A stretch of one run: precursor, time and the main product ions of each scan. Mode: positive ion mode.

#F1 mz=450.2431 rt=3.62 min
strong (>30%): 450.2401
medium (5-30%): 133.0903 177.1133 221.1385 447.7351
weak (<5%): 131.0691 134.0900 144.0801 175.0897 229.1550 251.0803 349.1904 447.2257 448.2411

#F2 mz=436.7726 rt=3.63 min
strong (>30%): 133.0892 177.1134
medium (5-30%): 144.0776 178.1191 195.1253 199.1078 221.1148 221.1320 239.1504 244.0780 274.1382 279.1269 419.2317 435.1802

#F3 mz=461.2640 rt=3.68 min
strong (>30%): 133.0868 177.1152 221.1375
medium (5-30%): 113.0626 117.0972 144.0727 175.0996 178.1154 219.1795 251.1596 261.1269 283.1738 309.1892 331.1750

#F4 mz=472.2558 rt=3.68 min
strong (>30%): 472.2583
medium (5-30%): 133.0884 177.1144 221.1393 283.1709 469.2437 469.7473
weak (<5%): 166.0914 240.1099 251.0853 277.1017 284.1861 375.1853 470.2602

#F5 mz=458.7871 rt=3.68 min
strong (>30%): 133.0885 177.1144
medium (5-30%): 120.0863 133.0391 151.0945 159.0979 179.1100 185.1801 221.1382 223.1477 239.1564 283.1812 287.1255 435.2137

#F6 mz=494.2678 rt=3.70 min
strong (>30%): 494.2682
medium (5-30%): 133.0883 177.1124 491.2664
weak (<5%): 144.0773 178.1165 188.0987 196.0846 221.1365 283.1782 481.2729 491.7621 492.2658 492.7598

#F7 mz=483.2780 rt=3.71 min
strong (>30%): 133.0889 177.1145 221.1404
medium (5-30%): 102.0726 131.0729 134.0918 178.1233 217.0987 239.1484 283.1375 283.1720 287.1484 331.1760 479.2368

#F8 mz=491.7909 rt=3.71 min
strong (>30%): 133.0901 177.1140 221.1397
medium (5-30%): 144.0819 166.0958 188.1047 199.0964 239.1492 261.1372 265.1623 277.0911 283.1706 284.1327 287.1383

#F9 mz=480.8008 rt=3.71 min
strong (>30%): 133.0887 177.1147
medium (5-30%): 111.0769 133.0458 144.0885 178.1162 221.1418 261.1152 283.1723 435.2257 463.2545
weak (<5%): 239.0928 305.0988 462.1924

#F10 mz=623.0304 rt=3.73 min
strong (>30%): 477.9926 540.0063 558.0180 623.0321
medium (5-30%): 289.9413 331.9547 351.9553 393.9712 413.9761 415.9706 455.9879 457.9799 475.9953 541.0136

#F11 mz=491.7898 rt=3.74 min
strong (>30%): 133.0894 177.1136
medium (5-30%): 103.0361 134.0923 175.0945 199.1321 203.1269 217.1206 221.1413 239.1492 283.1793 309.1997 451.2072 473.2820

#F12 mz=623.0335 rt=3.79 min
strong (>30%): 477.9870 540.0082 558.0178 623.0317
medium (5-30%): 331.9526 351.9587 393.9691 413.9771 415.9741 455.9885 457.9830 475.9919 478.9870 541.0075

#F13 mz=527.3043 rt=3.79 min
strong (>30%): 133.0884 177.1130
medium (5-30%): 131.0770 134.0938 144.0744 166.0895 178.1203 188.1084 199.0879 221.1378 239.1469 283.1759 349.1880 525.2839

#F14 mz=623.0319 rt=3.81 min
strong (>30%): 477.9895 540.0063 558.0161 623.0317
medium (5-30%): 289.9442 331.9526 351.9563 393.9697 413.9766 415.9713 455.9853 457.9807 475.9928 541.0131

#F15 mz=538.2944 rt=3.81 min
strong (>30%): 133.0872 148.0064 177.1170 484.2440 502.2436 538.2947
medium (5-30%): 102.0711 175.0968 221.1431 239.1457 413.2636 485.2474 495.2442 520.2678

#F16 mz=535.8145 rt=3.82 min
strong (>30%): 133.0891 148.0061 177.1123 355.1298 484.2468 495.2436 502.2659
medium (5-30%): 124.0841 221.1429 283.1783 383.1249 462.2707 496.2397 520.2703

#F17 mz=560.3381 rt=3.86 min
strong (>30%): 133.0893 177.1131
medium (5-30%): 96.0720 124.0811 131.0722 132.0963 133.0536 134.0919 144.0900 175.1013 221.1430 267.1758 283.1707 558.2472

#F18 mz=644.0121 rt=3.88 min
strong (>30%): 554.2443 572.2615
medium (5-30%): 132.1029 251.0783 355.1252 464.0933 536.2595 552.2222 554.0102 554.6929 555.2437 556.2337 573.2650 644.0175

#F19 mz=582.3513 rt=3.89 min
strong (>30%): 133.0884
medium (5-30%): 102.0716 103.0482 117.0926 124.0834 131.0706 136.1258 177.1122 178.1206 221.1416 239.1417 539.2681 540.2720 541.3024

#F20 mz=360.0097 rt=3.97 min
strong (>30%): 149.0614
medium (5-30%): 95.0527 105.0383 114.0601 150.0636 242.1137 284.9431 333.2356

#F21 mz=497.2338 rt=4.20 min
strong (>30%): 497.2274
medium (5-30%): 126.0255 131.0885 159.1149 172.9592 197.1313 199.1578 208.0623 209.1468 233.1629 264.1635 282.9485 335.2285 337.2531

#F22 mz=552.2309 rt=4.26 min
strong (>30%): 339.2148 536.2305 552.2241
medium (5-30%): 146.0855 184.0784 197.1268 227.1847 501.0621 518.2397 520.2818 533.2131 534.1708 534.2155 537.2473

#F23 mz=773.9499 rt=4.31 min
strong (>30%): 462.2677 480.2777
medium (5-30%): 337.2518 338.2585 463.2669 464.2691 481.2845 498.2844 499.2861 516.3094
weak (<5%): 208.0632 319.2387 482.2823 500.2987

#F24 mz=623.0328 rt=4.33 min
strong (>30%): 477.9891 540.0063 558.0156 623.0328
medium (5-30%): 289.9428 331.9552 351.9590 393.9724 413.9783 415.9725 455.9878 457.9806 475.9933 541.0057

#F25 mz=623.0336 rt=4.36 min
strong (>30%): 477.9892 540.0044 558.0161 623.0312
medium (5-30%): 289.9420 331.9550 351.9596 393.9700 413.9775 415.9725 455.9892 457.9756 475.9957 541.0128

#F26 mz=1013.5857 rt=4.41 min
strong (>30%): 462.2658 480.2769 481.2809 520.2712
medium (5-30%): 148.0130 337.2504 463.2708 482.2682 498.2902 499.3004 521.2532
weak (<5%): 338.2471 464.2647 538.2885

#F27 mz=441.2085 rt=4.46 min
strong (>30%): 441.2146
medium (5-30%): 201.1138 241.1038 295.1469 313.1671
weak (<5%): 129.0586 149.0756 183.1121 242.0996 243.1220 271.1695 296.1501 339.2107 348.9653

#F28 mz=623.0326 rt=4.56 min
strong (>30%): 477.9902 540.0071 558.0172 623.0316
medium (5-30%): 289.9431 331.9551 351.9626 393.9717 413.9781 415.9711 455.9866 457.9863 475.9930 541.0095

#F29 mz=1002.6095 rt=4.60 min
strong (>30%): 464.2814 465.2850
medium (5-30%): 466.2829 482.2914
weak (<5%): 483.2944

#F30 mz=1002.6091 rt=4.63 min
strong (>30%): 464.2816 465.2848
medium (5-30%): 466.2834 482.2918
weak (<5%): 483.2953

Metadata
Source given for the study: animalia
MS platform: maXis
Preparation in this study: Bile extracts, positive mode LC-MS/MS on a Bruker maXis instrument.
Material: bile
Method: positive mode LC-MS/MS, maXis
Title: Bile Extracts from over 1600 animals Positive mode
